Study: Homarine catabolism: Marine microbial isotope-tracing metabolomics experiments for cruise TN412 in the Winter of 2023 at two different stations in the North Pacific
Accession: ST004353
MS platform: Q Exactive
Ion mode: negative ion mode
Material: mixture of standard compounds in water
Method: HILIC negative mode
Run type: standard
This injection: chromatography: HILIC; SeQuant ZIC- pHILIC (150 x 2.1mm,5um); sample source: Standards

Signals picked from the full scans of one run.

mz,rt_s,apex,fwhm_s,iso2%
90.009,646,2.3e5,21,-
160.051,646,1.2e5,23,-
283.029,646,7.2e4,7,-
205.072,646,5.9e4,10,-
211.073,646,4.3e4,7,-
225.038,647,2.0e5,9,-
61.027,647,6.9e4,16,-
148.112,647,4.1e4,67,-
243.036,648,1.2e5,12,-
120.019,648,5.4e4,13,-
72.008,648,4.7e4,47,-
61.001,649,2.6e5,5,-
99.008,649,1.2e5,9,-
61.036,649,8.3e4,63,-
118.040,650,3.8e5,19,-
198.078,650,1.5e5,4,-
214.080,650,1.4e5,86,-
172.062,650,1.3e5,11,-
104.024,650,7.4e4,25,-
266.052,650,6.6e4,14,-
95.060,650,6.6e4,8,-
225.089,650,5.0e4,7,-
142.040,650,4.9e4,16,-
204.088,650,4.6e4,29,-
61.037,650,4.5e4,5,-
239.105,650,3.8e4,9,-
147.030,650,3.7e4,9,-
161.046,651,1.1e5,19,-
146.054,651,4.3e4,23,-
212.132,651,3.6e4,73,-
217.072,651,8.9e4,12,-
94.034,653,4.6e4,6,-
158.030,653,3.8e4,10,-
189.077,654,3.0e5,13,-
112.998,654,5.4e4,93,-
171.138,654,4.1e4,11,-
86.024,655,2.4e5,93,-
96.008,655,7.5e4,48,-
94.003,655,6.6e4,5,-
135.970,655,5.4e4,61,-
228.089,655,5.2e4,16,-
178.061,655,4.6e4,31,-
61.005,655,4.5e4,17,-
94.040,655,4.2e4,38,-
110.024,655,4.0e4,23,-
151.039,655,4.0e4,7,-
122.966,656,4.4e4,9,-
61.027,657,7.8e4,15,-
212.235,657,4.1e4,7,-
76.987,658,1.2e5,18,-
140.046,658,5.6e4,24,-
78.966,659,5.5e4,56,-
88.003,659,3.6e4,7,-
61.115,660,1.7e5,36,-
96.984,660,6.1e4,181,-
80.964,662,4.2e5,24,-
188.057,662,3.8e4,14,-
132.019,662,3.6e4,9,-
214.080,663,1.3e5,18,-
250.093,663,1.4e5,18,-
212.017,663,4.2e4,151,-
66.008,664,2.8e5,10,-
110.035,664,2.1e5,18,-
162.959,664,4.4e4,7,-
193.073,664,3.8e4,27,-
61.017,665,2.4e5,7,-
168.049,665,3.7e4,29,-
122.071,665,3.6e4,10,-
89.023,666,2.8e5,18,-
61.027,666,7.4e4,6,-
107.037,666,5.0e4,12,-
61.043,666,3.6e4,6,-
76.003,667,7.9e4,18,-
225.089,669,5.7e4,31,-
206.952,669,4.3e4,16,-
214.933,669,3.9e4,15,-
115.050,669,3.6e4,7,-
188.954,670,4.1e4,8,-
256.946,670,3.6e4,18,-
146.024,671,3.7e4,18,-
93.045,672,4.9e4,47,-
72.992,673,5.0e4,45,-
122.035,674,2.4e5,11,-
238.949,674,5.5e4,29,-
174.954,674,4.9e4,39,-
135.944,675,1.4e5,89,-
103.998,675,5.1e4,70,-
115.029,675,4.3e4,24,-
198.956,675,4.7e4,51,-
176.044,675,3.8e4,17,-
158.071,676,5.2e4,13,-
61.004,676,4.8e4,10,-
132.019,676,3.7e4,6,-
105.045,677,3.8e5,31,-
120.056,677,3.7e5,5,-
102.027,677,9.6e4,73,-
119.060,677,8.1e4,18,-
166.061,677,6.1e4,41,-
188.057,677,4.3e4,13,-
191.057,677,4.0e4,42,-
